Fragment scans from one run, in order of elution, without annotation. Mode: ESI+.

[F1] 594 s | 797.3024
117.0916: I = 56 | 438.2891: I = 69 | 467.3095: I = 63 | 505.3376: I = 66 | 554.3716: I = 65 | 583.3933: I = 64 | 641.4374: I = 62 | 737.5039: I = 59 | 795.5456: I = 67 | 797.2992: I = 100

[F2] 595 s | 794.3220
117.0911: I = 81 | 175.1340: I = 86 | 233.1763: I = 100 | 409.2664: I = 79 | 447.2965: I = 82 | 467.3133: I = 87 | 496.3310: I = 90 | 505.3372: I = 95 | 621.4223: I = 87 | 737.5052: I = 88

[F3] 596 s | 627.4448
313.1952: I = 49 | 389.2507: I = 95 | 429.2794: I = 79 | 438.2881: I = 52 | 445.2749: I = 45 | 447.2926: I = 93 | 505.3406: I = 100 | 554.3723: I = 44 | 563.3797: I = 95 | 621.4193: I = 75

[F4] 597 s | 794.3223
175.1330: I = 100 | 233.1761: I = 83 | 438.2876: I = 69 | 447.2957: I = 83 | 467.3106: I = 98 | 496.3298: I = 67 | 505.3382: I = 86 | 554.3741: I = 74 | 563.3789: I = 78 | 737.5068: I = 66

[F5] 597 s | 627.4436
233.1789: I = 30 | 371.2436: I = 38 | 380.2529: I = 34 | 389.2538: I = 63 | 409.2630: I = 57 | 447.2976: I = 63 | 467.8147: I = 30 | 505.3314: I = 68 | 563.3802: I = 100 | 621.4185: I = 77

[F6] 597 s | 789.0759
117.0921: I = 90 | 175.1331: I = 100 | 233.1756: I = 91 | 291.2170: I = 47 | 447.2933: I = 72 | 505.3387: I = 62 | 563.3771: I = 39 | 621.4236: I = 74 | 679.4639: I = 47 | 737.5075: I = 48

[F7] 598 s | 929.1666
117.0904: I = 100 | 175.1333: I = 54 | 233.1758: I = 79 | 389.2554: I = 50 | 447.2907: I = 42 | 505.3431: I = 71 | 563.3815: I = 73 | 621.4152: I = 62 | 737.4954: I = 49 | 795.5526: I = 54

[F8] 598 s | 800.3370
117.0905: I = 16 | 175.1335: I = 28 | 233.1738: I = 17 | 447.2981: I = 17 | 641.4406: I = 15 | 796.5551: I = 29 | 796.8051: I = 87 | 797.0530: I = 82 | 797.3003: I = 100 | 797.5557: I = 39

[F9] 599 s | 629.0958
175.1346: I = 24 | 313.2043: I = 21 | 380.7445: I = 20 | 389.2451: I = 23 | 438.7885: I = 24 | 447.3028: I = 37 | 503.3182: I = 23 | 505.3401: I = 26 | 621.4290: I = 53 | 629.0992: I = 100

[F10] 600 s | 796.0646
175.1331: I = 91 | 438.2877: I = 84 | 447.2942: I = 99 | 467.3110: I = 95 | 496.3324: I = 92 | 505.3356: I = 93 | 525.3509: I = 100 | 554.3744: I = 96 | 641.4367: I = 84 | 679.4622: I = 88

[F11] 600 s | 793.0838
117.0909: I = 84 | 175.1328: I = 100 | 447.2943: I = 99 | 505.3369: I = 92 | 525.3512: I = 85 | 554.3726: I = 82 | 563.3790: I = 95 | 583.3932: I = 91 | 679.4603: I = 88 | 737.5048: I = 85

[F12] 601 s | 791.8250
117.0914: I = 78 | 175.1333: I = 99 | 233.1771: I = 100 | 438.2909: I = 62 | 447.2942: I = 62 | 467.3110: I = 54 | 505.3347: I = 79 | 563.3792: I = 69 | 621.4218: I = 59 | 737.5042: I = 62

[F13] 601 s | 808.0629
117.0951: I = 27 | 175.1334: I = 47 | 233.1753: I = 27 | 389.2483: I = 25 | 460.2968: I = 23 | 467.3110: I = 29 | 489.3240: I = 26 | 496.3253: I = 34 | 699.4849: I = 24 | 808.0543: I = 100

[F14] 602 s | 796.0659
233.1771: I = 70 | 447.2932: I = 80 | 467.3086: I = 86 | 496.3291: I = 72 | 505.3348: I = 77 | 525.3528: I = 100 | 554.3716: I = 74 | 583.3918: I = 74 | 641.4357: I = 79 | 737.5047: I = 79

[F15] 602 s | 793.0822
117.0923: I = 84 | 175.1334: I = 95 | 233.1754: I = 94 | 438.2888: I = 78 | 447.2941: I = 100 | 496.3313: I = 89 | 554.3726: I = 88 | 563.3793: I = 77 | 583.3956: I = 81 | 621.4205: I = 94

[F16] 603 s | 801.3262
117.0913: I = 100 | 175.1328: I = 66 | 233.1743: I = 52 | 255.1597: I = 29 | 291.2177: I = 37 | 447.2936: I = 38 | 505.3351: I = 40 | 563.3757: I = 31 | 795.5513: I = 34 | 797.5488: I = 48

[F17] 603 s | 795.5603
175.1337: I = 99 | 233.1751: I = 100 | 409.2664: I = 82 | 438.2881: I = 95 | 447.2943: I = 91 | 467.3090: I = 89 | 554.3722: I = 92 | 583.3940: I = 85 | 612.4158: I = 89 | 679.4625: I = 93

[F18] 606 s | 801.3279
99.0813: I = 45 | 117.0922: I = 54 | 175.1310: I = 100 | 233.1741: I = 42 | 447.2989: I = 49 | 467.3111: I = 49 | 612.4134: I = 42 | 797.5436: I = 59 | 797.7994: I = 44 | 798.0568: I = 52

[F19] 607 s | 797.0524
409.2686: I = 34 | 467.3111: I = 36 | 496.3311: I = 44 | 554.3745: I = 47 | 583.3948: I = 49 | 612.4138: I = 35 | 641.4368: I = 33 | 679.4606: I = 36 | 795.5469: I = 36 | 797.0518: I = 100

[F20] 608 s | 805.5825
117.0913: I = 69 | 175.1328: I = 86 | 233.1765: I = 77 | 389.2531: I = 53 | 447.2950: I = 100 | 563.3857: I = 50 | 583.3985: I = 52 | 621.4207: I = 50 | 737.5048: I = 54 | 795.5479: I = 66

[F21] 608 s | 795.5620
438.2881: I = 90 | 467.3102: I = 94 | 496.3303: I = 94 | 505.3359: I = 80 | 525.3527: I = 86 | 554.3726: I = 85 | 583.3940: I = 100 | 612.4152: I = 80 | 641.4364: I = 88 | 679.4648: I = 83

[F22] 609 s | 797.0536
409.2692: I = 40 | 438.2865: I = 34 | 447.2949: I = 34 | 496.3290: I = 49 | 525.3515: I = 42 | 554.3721: I = 45 | 583.3928: I = 42 | 612.4150: I = 35 | 795.5477: I = 39 | 797.0507: I = 100

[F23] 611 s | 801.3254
115.0759: I = 41 | 117.0926: I = 67 | 175.1323: I = 91 | 233.1760: I = 69 | 447.2920: I = 47 | 505.3330: I = 46 | 670.4515: I = 40 | 699.4805: I = 41 | 737.5012: I = 43 | 797.5555: I = 100

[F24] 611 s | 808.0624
115.0735: I = 31 | 175.1331: I = 31 | 186.1241: I = 30 | 233.1754: I = 43 | 389.2506: I = 29 | 525.3517: I = 34 | 563.3810: I = 30 | 621.4180: I = 30 | 679.4554: I = 28 | 808.0593: I = 100

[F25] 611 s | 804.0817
115.0759: I = 33 | 117.0907: I = 49 | 175.1337: I = 100 | 233.1748: I = 80 | 496.3300: I = 34 | 563.3766: I = 33 | 612.4105: I = 56 | 679.4643: I = 31 | 737.5018: I = 35 | 795.5423: I = 31

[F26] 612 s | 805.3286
117.0913: I = 69 | 157.1225: I = 59 | 175.1334: I = 73 | 233.1739: I = 100 | 409.2649: I = 51 | 467.3152: I = 59 | 525.3534: I = 58 | 583.3956: I = 60 | 612.4153: I = 55 | 795.5427: I = 53

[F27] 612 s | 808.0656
117.0907: I = 36 | 175.1330: I = 57 | 233.1765: I = 28 | 389.2510: I = 25 | 438.2865: I = 28 | 447.2968: I = 31 | 496.3319: I = 33 | 505.3301: I = 23 | 795.5502: I = 24 | 808.0555: I = 100

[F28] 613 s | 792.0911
175.1328: I = 100 | 233.1750: I = 72 | 447.2953: I = 71 | 505.3364: I = 73 | 525.3516: I = 62 | 563.3788: I = 68 | 583.3925: I = 64 | 621.4221: I = 57 | 679.4653: I = 66 | 737.5038: I = 75

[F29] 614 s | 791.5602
117.0914: I = 86 | 175.1329: I = 100 | 233.1755: I = 83 | 447.2947: I = 84 | 467.3101: I = 65 | 505.3385: I = 82 | 563.3768: I = 77 | 583.3936: I = 71 | 621.4186: I = 77 | 679.4620: I = 79

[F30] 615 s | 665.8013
99.0797: I = 51 | 117.0915: I = 59 | 136.0607: I = 60 | 175.1330: I = 61 | 233.1696: I = 66 | 331.2108: I = 59 | 447.2892: I = 60 | 505.3366: I = 100 | 563.3733: I = 87 | 621.4224: I = 98

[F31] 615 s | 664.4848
117.0890: I = 41 | 136.0630: I = 81 | 175.1368: I = 67 | 389.2533: I = 91 | 438.2851: I = 48 | 447.2968: I = 100 | 467.3102: I = 68 | 505.3376: I = 94 | 563.3666: I = 46 | 621.4133: I = 91

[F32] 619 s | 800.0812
117.0917: I = 9 | 679.4642: I = 9 | 795.5445: I = 8 | 796.5452: I = 20 | 796.7996: I = 72 | 797.0499: I = 100 | 797.3008: I = 63 | 797.5551: I = 36 | 797.8052: I = 16 | 798.0604: I = 9

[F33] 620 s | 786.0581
117.0904: I = 71 | 175.1337: I = 69 | 233.1765: I = 100 | 291.2182: I = 36 | 389.2531: I = 36 | 447.2914: I = 36 | 505.3344: I = 43 | 563.3791: I = 36 | 621.4188: I = 34 | 782.5325: I = 37

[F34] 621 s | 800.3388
117.0903: I = 11 | 175.1331: I = 15 | 233.1765: I = 15 | 796.5522: I = 33 | 796.8005: I = 67 | 797.0502: I = 100 | 797.3016: I = 99 | 797.5521: I = 49 | 797.8041: I = 21 | 798.0527: I = 11

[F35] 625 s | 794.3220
233.1754: I = 80 | 447.2946: I = 81 | 467.3108: I = 78 | 496.3306: I = 100 | 525.3536: I = 84 | 554.3726: I = 99 | 583.3926: I = 83 | 612.4137: I = 81 | 641.4353: I = 77 | 737.5020: I = 83

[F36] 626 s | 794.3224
117.0913: I = 80 | 175.1332: I = 95 | 438.2879: I = 100 | 447.2950: I = 73 | 467.3095: I = 89 | 496.3292: I = 84 | 525.3522: I = 85 | 554.3714: I = 87 | 583.3943: I = 84 | 612.4150: I = 72

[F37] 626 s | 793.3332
175.1329: I = 81 | 233.1746: I = 87 | 438.2888: I = 81 | 447.2939: I = 88 | 467.3098: I = 86 | 496.3310: I = 86 | 525.3511: I = 100 | 554.3740: I = 81 | 563.3782: I = 84 | 737.5061: I = 81

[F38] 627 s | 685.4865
389.2561: I = 77 | 409.2671: I = 42 | 438.2879: I = 100 | 447.2892: I = 48 | 467.3078: I = 33 | 496.3459: I = 33 | 505.3383: I = 68 | 563.3736: I = 48 | 621.4323: I = 60 | 679.4547: I = 58

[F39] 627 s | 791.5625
117.0909: I = 90 | 175.1340: I = 94 | 233.1754: I = 100 | 447.2935: I = 80 | 505.3361: I = 92 | 554.3737: I = 68 | 563.3779: I = 70 | 621.4216: I = 69 | 679.4632: I = 72 | 737.5042: I = 76

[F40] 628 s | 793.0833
175.1333: I = 100 | 438.2878: I = 91 | 447.2935: I = 89 | 496.3309: I = 90 | 505.3367: I = 83 | 525.3502: I = 83 | 554.3745: I = 96 | 563.3783: I = 84 | 583.3940: I = 91 | 612.4135: I = 85

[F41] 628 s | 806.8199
115.0741: I = 54 | 117.0903: I = 54 | 175.1334: I = 100 | 233.1754: I = 82 | 447.2939: I = 67 | 583.3986: I = 55 | 641.4355: I = 46 | 670.4645: I = 54 | 679.4645: I = 56 | 795.5421: I = 48

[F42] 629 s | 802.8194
117.0914: I = 65 | 175.1329: I = 100 | 233.1748: I = 54 | 438.2853: I = 42 | 447.2929: I = 55 | 583.3936: I = 39 | 699.4716: I = 46 | 737.5090: I = 45 | 781.5240: I = 42 | 795.5538: I = 55

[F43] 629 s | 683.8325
175.1308: I = 39 | 371.2460: I = 30 | 389.2521: I = 89 | 447.2897: I = 73 | 467.3125: I = 31 | 505.3324: I = 43 | 506.3484: I = 30 | 563.3806: I = 100 | 621.4155: I = 78 | 679.4620: I = 84

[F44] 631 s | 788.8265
117.0913: I = 100 | 157.1227: I = 42 | 175.1333: I = 90 | 233.1768: I = 57 | 447.2968: I = 57 | 505.3352: I = 80 | 563.3772: I = 51 | 621.4228: I = 49 | 679.4632: I = 51 | 737.5108: I = 56

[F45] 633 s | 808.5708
115.0743: I = 60 | 117.0910: I = 66 | 175.1353: I = 84 | 233.1748: I = 100 | 409.2639: I = 64 | 525.3571: I = 67 | 605.4098: I = 64 | 641.9343: I = 59 | 670.4620: I = 78 | 808.5650: I = 70

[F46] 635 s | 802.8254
117.0897: I = 67 | 175.1337: I = 78 | 233.1767: I = 100 | 389.2508: I = 50 | 447.2932: I = 43 | 467.3057: I = 38 | 525.3528: I = 42 | 679.4622: I = 36 | 737.5044: I = 53 | 795.5447: I = 38

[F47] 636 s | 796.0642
175.1337: I = 66 | 438.2894: I = 88 | 447.2957: I = 68 | 467.3109: I = 77 | 496.3308: I = 91 | 525.3524: I = 100 | 554.3741: I = 79 | 563.3790: I = 66 | 583.3947: I = 79 | 641.4374: I = 69

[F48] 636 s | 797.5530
409.2685: I = 69 | 438.2882: I = 73 | 467.3118: I = 70 | 496.3314: I = 100 | 525.3536: I = 85 | 554.3737: I = 88 | 583.3964: I = 87 | 612.4153: I = 81 | 670.4553: I = 70 | 795.5474: I = 71

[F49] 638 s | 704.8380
117.0925: I = 76 | 233.1761: I = 100 | 438.2870: I = 95 | 447.2999: I = 81 | 467.3186: I = 61 | 505.3330: I = 75 | 563.3751: I = 81 | 621.4232: I = 58 | 622.4228: I = 49 | 679.4619: I = 92

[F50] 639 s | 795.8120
233.1762: I = 72 | 438.2891: I = 95 | 447.2948: I = 75 | 467.3083: I = 96 | 496.3306: I = 100 | 525.3519: I = 89 | 554.3746: I = 85 | 583.3928: I = 80 | 612.4160: I = 84 | 641.4354: I = 77

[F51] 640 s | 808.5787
175.1341: I = 100 | 233.1758: I = 90 | 389.2494: I = 65 | 438.2848: I = 61 | 447.2907: I = 80 | 473.9882: I = 72 | 554.3739: I = 67 | 612.4169: I = 60 | 679.4611: I = 82 | 795.5523: I = 70

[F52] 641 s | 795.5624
409.2679: I = 77 | 438.2888: I = 79 | 467.3107: I = 92 | 496.3310: I = 96 | 525.3528: I = 100 | 554.3726: I = 96 | 583.3946: I = 89 | 612.4159: I = 79 | 641.4361: I = 82 | 670.4562: I = 81

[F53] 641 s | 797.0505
409.2693: I = 39 | 438.2889: I = 45 | 447.2946: I = 38 | 467.3107: I = 45 | 496.3314: I = 48 | 525.3512: I = 41 | 554.3762: I = 45 | 583.3942: I = 44 | 641.4362: I = 42 | 797.0499: I = 100

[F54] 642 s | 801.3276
117.0899: I = 61 | 233.1773: I = 59 | 291.2164: I = 45 | 447.2995: I = 48 | 467.3085: I = 46 | 505.3333: I = 45 | 563.3710: I = 43 | 797.3066: I = 69 | 797.5526: I = 89 | 797.8068: I = 100

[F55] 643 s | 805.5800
115.0763: I = 52 | 117.0920: I = 100 | 157.1217: I = 45 | 175.1313: I = 94 | 233.1763: I = 48 | 389.2548: I = 51 | 447.2918: I = 53 | 496.8288: I = 42 | 505.3416: I = 55 | 554.3768: I = 42

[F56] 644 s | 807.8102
115.0743: I = 48 | 117.0907: I = 62 | 175.1327: I = 46 | 447.2988: I = 44 | 496.3295: I = 41 | 583.9022: I = 41 | 621.4161: I = 45 | 641.4379: I = 42 | 795.5443: I = 44 | 807.8118: I = 100

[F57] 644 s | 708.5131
439.2068: I = 21 | 495.2685: I = 100 | 496.2748: I = 25 | 551.3287: I = 76 | 552.3361: I = 37 | 607.3967: I = 60 | 608.4019: I = 32 | 663.4551: I = 48 | 664.4637: I = 20 | 706.4816: I = 11

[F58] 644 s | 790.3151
117.0915: I = 79 | 175.1336: I = 100 | 233.1767: I = 97 | 389.2542: I = 44 | 447.2944: I = 67 | 505.3359: I = 57 | 563.3790: I = 57 | 621.4216: I = 52 | 679.4606: I = 79 | 737.5084: I = 50

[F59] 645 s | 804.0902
117.0924: I = 100 | 175.1323: I = 98 | 233.1744: I = 63 | 467.3139: I = 53 | 489.3242: I = 54 | 505.3382: I = 52 | 525.3513: I = 50 | 641.4377: I = 50 | 670.4608: I = 63 | 795.5443: I = 54

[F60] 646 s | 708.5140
439.2048: I = 21 | 495.2682: I = 96 | 496.2695: I = 34 | 497.2785: I = 13 | 551.3304: I = 88 | 552.3308: I = 53 | 607.3932: I = 100 | 608.3991: I = 56 | 663.4560: I = 45 | 664.4621: I = 35

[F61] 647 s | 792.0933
117.0908: I = 99 | 175.1333: I = 100 | 233.1754: I = 91 | 447.2952: I = 84 | 496.3304: I = 84 | 505.3371: I = 87 | 563.3771: I = 79 | 583.3941: I = 82 | 679.4639: I = 77 | 737.5041: I = 81

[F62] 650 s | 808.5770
117.0920: I = 62 | 175.1328: I = 100 | 233.1743: I = 62 | 291.2142: I = 44 | 438.2903: I = 52 | 505.3351: I = 47 | 563.3758: I = 62 | 670.4550: I = 51 | 795.5485: I = 53 | 796.5419: I = 46

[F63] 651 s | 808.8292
117.0915: I = 65 | 175.1339: I = 100 | 233.1785: I = 50 | 389.2513: I = 45 | 496.3359: I = 51 | 563.3826: I = 51 | 670.4517: I = 46 | 679.4630: I = 44 | 737.5084: I = 50 | 795.5532: I = 63

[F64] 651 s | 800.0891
117.0918: I = 7 | 233.1749: I = 9 | 447.2968: I = 8 | 796.5510: I = 31 | 796.8016: I = 72 | 797.0518: I = 100 | 797.3036: I = 65 | 797.5519: I = 34 | 797.8054: I = 22 | 798.0608: I = 7

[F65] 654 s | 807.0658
117.0909: I = 31 | 175.1328: I = 100 | 233.1733: I = 45 | 389.2478: I = 33 | 409.2654: I = 34 | 438.2891: I = 33 | 563.3834: I = 37 | 679.4655: I = 42 | 737.4999: I = 37 | 795.5407: I = 46

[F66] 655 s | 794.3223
175.1333: I = 79 | 438.2889: I = 84 | 447.2948: I = 86 | 467.3103: I = 92 | 496.3328: I = 100 | 525.3531: I = 77 | 554.3722: I = 79 | 583.3936: I = 75 | 621.4197: I = 74 | 641.4355: I = 77

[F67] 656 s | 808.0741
117.0934: I = 72 | 175.1359: I = 80 | 233.1783: I = 100 | 447.2910: I = 81 | 467.3102: I = 50 | 496.3302: I = 51 | 505.3399: I = 72 | 525.3546: I = 51 | 554.3759: I = 68 | 583.3896: I = 57

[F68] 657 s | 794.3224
117.0912: I = 90 | 175.1335: I = 96 | 233.1755: I = 87 | 438.2903: I = 86 | 467.3118: I = 90 | 496.3307: I = 94 | 505.3376: I = 87 | 525.3527: I = 91 | 583.3947: I = 100 | 612.4147: I = 86

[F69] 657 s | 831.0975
115.0754: I = 42 | 117.0903: I = 57 | 175.1331: I = 100 | 233.1763: I = 61 | 255.1580: I = 33 | 291.2197: I = 41 | 554.3739: I = 36 | 679.4678: I = 36 | 796.5494: I = 49 | 825.5585: I = 33

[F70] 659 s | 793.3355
117.0914: I = 87 | 175.1338: I = 95 | 233.1748: I = 100 | 447.2936: I = 90 | 467.3101: I = 82 | 496.3308: I = 82 | 505.3357: I = 80 | 525.3527: I = 94 | 554.3737: I = 85 | 583.3935: I = 92

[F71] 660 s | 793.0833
117.0915: I = 82 | 175.1337: I = 100 | 233.1748: I = 99 | 467.3105: I = 82 | 496.3313: I = 83 | 505.3369: I = 88 | 525.3528: I = 82 | 554.3737: I = 86 | 621.4212: I = 84 | 679.4639: I = 82

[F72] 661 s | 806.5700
117.0919: I = 57 | 175.1339: I = 100 | 233.1776: I = 67 | 291.2183: I = 39 | 389.2546: I = 41 | 447.3023: I = 30 | 505.3387: I = 42 | 554.3717: I = 39 | 737.5056: I = 53 | 786.5419: I = 31

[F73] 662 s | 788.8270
115.0767: I = 60 | 117.0910: I = 52 | 157.1230: I = 54 | 175.1331: I = 100 | 233.1754: I = 74 | 447.2941: I = 44 | 505.3404: I = 47 | 563.3750: I = 66 | 679.4628: I = 55 | 737.5026: I = 42

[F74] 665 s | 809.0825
117.0900: I = 57 | 175.1329: I = 100 | 233.1747: I = 57 | 467.3086: I = 46 | 496.3322: I = 44 | 505.3373: I = 62 | 563.3777: I = 60 | 737.5073: I = 59 | 795.5458: I = 75 | 796.5461: I = 44

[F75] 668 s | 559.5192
80.9466: I = 1 | 89.9974: I = 1 | 120.9898: I = 1 | 140.0721: I = 1 | 176.0659: I = 2 | 196.9146: I = 1 | 228.9748: I = 1 | 278.1035: I = 1 | 355.1837: I = 1 | 559.5196: I = 100

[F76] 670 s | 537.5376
175.0332: I = 3 | 254.2546: I = 3 | 281.2949: I = 15 | 282.2801: I = 100 | 283.2832: I = 25 | 284.2876: I = 6 | 299.3070: I = 21 | 300.3114: I = 3 | 310.3098: I = 3 | 537.5411: I = 3

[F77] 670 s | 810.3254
117.0911: I = 75 | 175.1323: I = 100 | 233.1773: I = 66 | 438.2887: I = 64 | 447.2990: I = 71 | 554.3773: I = 59 | 612.4156: I = 59 | 621.4163: I = 61 | 679.4609: I = 66 | 796.5486: I = 59

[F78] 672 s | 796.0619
175.1332: I = 76 | 447.2943: I = 77 | 467.3100: I = 100 | 496.3324: I = 78 | 505.3381: I = 81 | 525.3531: I = 88 | 583.3927: I = 74 | 621.4219: I = 76 | 679.4644: I = 77 | 737.5036: I = 79

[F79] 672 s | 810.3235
117.0923: I = 100 | 175.1344: I = 59 | 233.1764: I = 57 | 447.2904: I = 46 | 467.3082: I = 52 | 505.3386: I = 53 | 621.4165: I = 46 | 641.4366: I = 43 | 699.9770: I = 45 | 795.5471: I = 61

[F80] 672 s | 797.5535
438.2889: I = 87 | 467.3088: I = 92 | 525.3529: I = 93 | 554.3736: I = 99 | 583.3934: I = 78 | 612.4144: I = 100 | 641.4375: I = 81 | 670.9567: I = 79 | 795.5450: I = 80 | 797.5504: I = 81

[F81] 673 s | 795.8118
438.2898: I = 89 | 467.3098: I = 86 | 496.3337: I = 100 | 505.3363: I = 89 | 525.3521: I = 86 | 554.3738: I = 91 | 583.3937: I = 88 | 621.4205: I = 87 | 679.4611: I = 84 | 737.5067: I = 92

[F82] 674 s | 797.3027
409.2702: I = 77 | 438.2904: I = 82 | 447.2969: I = 87 | 467.3079: I = 91 | 496.3329: I = 91 | 525.3528: I = 93 | 554.3727: I = 82 | 583.3939: I = 77 | 612.4162: I = 88 | 797.3050: I = 100

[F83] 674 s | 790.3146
117.0920: I = 57 | 175.1333: I = 100 | 233.1749: I = 94 | 291.2184: I = 40 | 447.2964: I = 50 | 505.3350: I = 57 | 563.3828: I = 49 | 621.4211: I = 59 | 679.4641: I = 63 | 737.5045: I = 53

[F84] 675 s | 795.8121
175.1333: I = 100 | 233.1740: I = 73 | 438.2892: I = 73 | 447.2938: I = 76 | 467.3101: I = 81 | 496.3314: I = 87 | 525.3528: I = 74 | 554.3738: I = 80 | 641.4376: I = 77 | 737.5018: I = 79

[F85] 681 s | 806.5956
117.0908: I = 65 | 175.1322: I = 100 | 233.1757: I = 75 | 291.2173: I = 55 | 447.2935: I = 92 | 467.3096: I = 57 | 505.3360: I = 82 | 563.3763: I = 59 | 737.5065: I = 59 | 795.5472: I = 85

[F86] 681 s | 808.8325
117.0915: I = 79 | 175.1326: I = 88 | 233.1753: I = 100 | 447.2925: I = 81 | 496.3315: I = 52 | 505.3360: I = 55 | 554.3749: I = 50 | 563.3818: I = 49 | 621.4227: I = 61 | 795.5442: I = 54

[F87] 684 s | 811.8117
117.0903: I = 82 | 175.1320: I = 86 | 389.2518: I = 83 | 438.2872: I = 100 | 447.2923: I = 97 | 505.3388: I = 99 | 525.3482: I = 82 | 583.3893: I = 81 | 679.4597: I = 99 | 811.8156: I = 84

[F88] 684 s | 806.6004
117.0908: I = 64 | 175.1331: I = 100 | 233.1758: I = 56 | 291.2167: I = 32 | 505.3345: I = 43 | 563.3777: I = 59 | 621.4221: I = 39 | 679.4624: I = 40 | 737.5052: I = 48 | 795.5452: I = 31

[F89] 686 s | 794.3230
117.0912: I = 70 | 175.1329: I = 100 | 233.1766: I = 69 | 438.2889: I = 58 | 447.2960: I = 66 | 467.3099: I = 56 | 496.3313: I = 70 | 505.3370: I = 57 | 621.4218: I = 59 | 679.4623: I = 63

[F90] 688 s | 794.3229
117.0915: I = 73 | 175.1334: I = 91 | 233.1766: I = 100 | 447.2937: I = 68 | 496.3296: I = 60 | 505.3390: I = 64 | 554.3743: I = 62 | 563.3808: I = 65 | 679.4637: I = 63 | 737.5072: I = 72

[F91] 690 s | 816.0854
117.0901: I = 69 | 157.1226: I = 32 | 175.1322: I = 100 | 176.1352: I = 27 | 233.1748: I = 66 | 447.2968: I = 49 | 505.3396: I = 31 | 795.5410: I = 44 | 796.7953: I = 30 | 797.0460: I = 50

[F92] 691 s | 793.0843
117.0911: I = 61 | 175.1329: I = 98 | 233.1751: I = 100 | 447.2942: I = 65 | 505.3341: I = 78 | 563.3773: I = 73 | 583.3954: I = 52 | 621.4209: I = 63 | 679.4619: I = 47 | 737.5062: I = 63

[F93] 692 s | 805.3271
117.0907: I = 68 | 175.1326: I = 100 | 233.1743: I = 68 | 447.2924: I = 39 | 505.3345: I = 61 | 563.3798: I = 56 | 621.4220: I = 46 | 679.4606: I = 50 | 737.5042: I = 32 | 795.5504: I = 47

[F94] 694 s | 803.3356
117.0926: I = 100 | 157.1253: I = 28 | 175.1336: I = 84 | 233.1771: I = 54 | 291.2179: I = 38 | 447.2973: I = 32 | 563.3817: I = 27 | 621.4233: I = 22 | 679.4594: I = 37 | 795.5376: I = 23

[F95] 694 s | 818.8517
115.0750: I = 46 | 117.0900: I = 76 | 175.1340: I = 93 | 233.1748: I = 100 | 291.2157: I = 37 | 433.2770: I = 49 | 447.2973: I = 40 | 563.3805: I = 38 | 583.8931: I = 39 | 679.4556: I = 37

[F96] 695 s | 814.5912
117.0896: I = 39 | 175.1346: I = 30 | 233.1747: I = 29 | 797.0477: I = 28 | 797.3004: I = 26 | 811.0513: I = 29 | 811.3125: I = 92 | 811.5549: I = 100 | 811.8116: I = 92 | 812.0626: I = 33

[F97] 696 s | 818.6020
117.0905: I = 58 | 175.1341: I = 100 | 233.1776: I = 71 | 389.2567: I = 42 | 447.2907: I = 46 | 505.3388: I = 58 | 525.3482: I = 47 | 563.3858: I = 49 | 583.3907: I = 40 | 737.5023: I = 45

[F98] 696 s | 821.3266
117.0921: I = 87 | 157.1227: I = 43 | 175.1336: I = 100 | 233.1771: I = 60 | 389.2536: I = 38 | 438.2862: I = 42 | 505.3383: I = 36 | 583.3962: I = 34 | 621.4166: I = 36 | 737.5078: I = 36

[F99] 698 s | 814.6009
117.0916: I = 33 | 175.1320: I = 28 | 233.1771: I = 23 | 291.2195: I = 18 | 796.7982: I = 21 | 811.0585: I = 35 | 811.3116: I = 52 | 811.5614: I = 100 | 811.8112: I = 73 | 812.0611: I = 31

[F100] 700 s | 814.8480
117.0903: I = 45 | 175.1333: I = 47 | 233.1748: I = 60 | 797.0472: I = 31 | 811.0637: I = 26 | 811.3163: I = 74 | 811.5631: I = 100 | 811.8134: I = 97 | 812.0626: I = 78 | 812.3150: I = 37

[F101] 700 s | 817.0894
115.0775: I = 41 | 117.0920: I = 72 | 157.1224: I = 32 | 175.1341: I = 92 | 233.1727: I = 100 | 291.2217: I = 33 | 389.2516: I = 38 | 505.3281: I = 33 | 737.5100: I = 28 | 795.5460: I = 39

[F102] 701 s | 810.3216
117.0916: I = 88 | 175.1327: I = 100 | 233.1759: I = 99 | 447.2933: I = 77 | 496.3305: I = 88 | 505.3345: I = 82 | 554.3704: I = 89 | 563.3773: I = 96 | 737.5053: I = 84 | 795.5464: I = 77

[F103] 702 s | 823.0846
117.0903: I = 47 | 175.1320: I = 100 | 233.1745: I = 57 | 447.2977: I = 34 | 467.3059: I = 38 | 505.3346: I = 40 | 583.4039: I = 37 | 641.4362: I = 37 | 728.4897: I = 33 | 737.4982: I = 36

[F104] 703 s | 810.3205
117.0913: I = 85 | 175.1333: I = 100 | 233.1762: I = 76 | 447.2928: I = 67 | 496.3314: I = 75 | 563.3765: I = 64 | 583.3915: I = 70 | 621.4172: I = 74 | 737.5010: I = 73 | 795.5455: I = 89

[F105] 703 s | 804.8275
117.0917: I = 71 | 175.1326: I = 100 | 233.1740: I = 100 | 291.2177: I = 35 | 505.3367: I = 51 | 563.3801: I = 43 | 621.4167: I = 40 | 679.4616: I = 51 | 737.5074: I = 50 | 795.5474: I = 35

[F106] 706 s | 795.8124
175.1333: I = 91 | 233.1752: I = 100 | 447.2968: I = 69 | 496.3280: I = 74 | 505.3375: I = 60 | 554.3662: I = 55 | 583.3918: I = 59 | 621.4232: I = 56 | 679.4636: I = 78 | 737.5051: I = 68

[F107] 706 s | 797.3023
117.0918: I = 59 | 175.1340: I = 81 | 447.2889: I = 71 | 505.3352: I = 100 | 525.3544: I = 75 | 563.3785: I = 61 | 583.3965: I = 57 | 670.4581: I = 66 | 795.5462: I = 68 | 797.2964: I = 63

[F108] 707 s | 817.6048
117.0919: I = 87 | 175.1331: I = 100 | 233.1747: I = 74 | 291.2139: I = 39 | 447.2906: I = 38 | 467.3097: I = 38 | 505.3384: I = 45 | 563.3796: I = 39 | 679.4623: I = 43 | 737.5028: I = 54

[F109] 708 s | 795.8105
117.0915: I = 80 | 175.1323: I = 100 | 447.2935: I = 71 | 467.3105: I = 73 | 496.3275: I = 62 | 505.3367: I = 67 | 563.3774: I = 62 | 621.4191: I = 66 | 679.4685: I = 78 | 737.5024: I = 92

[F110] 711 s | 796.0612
117.0906: I = 60 | 175.1329: I = 100 | 186.1247: I = 66 | 233.1749: I = 64 | 447.2905: I = 55 | 467.3086: I = 60 | 554.8751: I = 70 | 563.3778: I = 72 | 679.4633: I = 58 | 737.5046: I = 67

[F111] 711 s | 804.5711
117.0905: I = 67 | 175.1326: I = 63 | 233.1757: I = 100 | 291.2170: I = 41 | 505.3363: I = 50 | 563.3779: I = 39 | 621.4192: I = 38 | 679.4561: I = 32 | 737.5062: I = 44 | 795.5437: I = 33

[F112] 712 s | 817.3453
117.0908: I = 73 | 157.1238: I = 36 | 175.1326: I = 100 | 186.1250: I = 39 | 233.1759: I = 98 | 291.2180: I = 62 | 496.3321: I = 34 | 518.3450: I = 33 | 583.3891: I = 39 | 679.4581: I = 50

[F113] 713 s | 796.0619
117.0904: I = 88 | 175.1319: I = 79 | 233.1752: I = 85 | 409.2666: I = 64 | 447.2948: I = 63 | 505.3385: I = 93 | 525.3506: I = 62 | 554.3696: I = 83 | 679.4640: I = 100 | 737.5042: I = 91

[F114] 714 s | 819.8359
115.0758: I = 64 | 117.0904: I = 46 | 175.1331: I = 72 | 233.1748: I = 100 | 433.2761: I = 54 | 505.3351: I = 56 | 563.3794: I = 37 | 621.4227: I = 43 | 723.4827: I = 40 | 737.5025: I = 38

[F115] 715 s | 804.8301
115.0743: I = 45 | 117.0907: I = 88 | 175.1346: I = 76 | 233.1747: I = 100 | 447.2949: I = 51 | 505.3358: I = 49 | 563.3774: I = 59 | 679.4651: I = 46 | 737.5010: I = 41 | 795.5468: I = 42

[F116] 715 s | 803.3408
115.0734: I = 31 | 117.0923: I = 32 | 157.1225: I = 30 | 175.1326: I = 100 | 233.1747: I = 76 | 291.2168: I = 34 | 505.3384: I = 27 | 563.3790: I = 27 | 621.4169: I = 38 | 737.4968: I = 27

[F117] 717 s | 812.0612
438.2877: I = 88 | 447.2924: I = 83 | 467.3096: I = 92 | 496.3296: I = 95 | 525.3530: I = 100 | 563.3791: I = 77 | 583.3943: I = 82 | 612.4158: I = 96 | 641.4372: I = 83 | 795.5468: I = 81

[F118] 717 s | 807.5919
117.0912: I = 78 | 175.1328: I = 100 | 233.1757: I = 94 | 447.2932: I = 66 | 496.3302: I = 57 | 505.3363: I = 67 | 583.3927: I = 55 | 621.4208: I = 54 | 737.5060: I = 60 | 795.5466: I = 56

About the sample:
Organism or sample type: Mus musculus
Mass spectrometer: impact
Study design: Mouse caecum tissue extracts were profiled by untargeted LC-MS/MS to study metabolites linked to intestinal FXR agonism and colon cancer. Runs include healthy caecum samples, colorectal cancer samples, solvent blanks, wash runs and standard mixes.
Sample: health: healthy; material: caecum tissue; extract: methanol-water (1:1); method: C18 RP-UHPLC, Bruker Maxis Impact, positive ESI
Study: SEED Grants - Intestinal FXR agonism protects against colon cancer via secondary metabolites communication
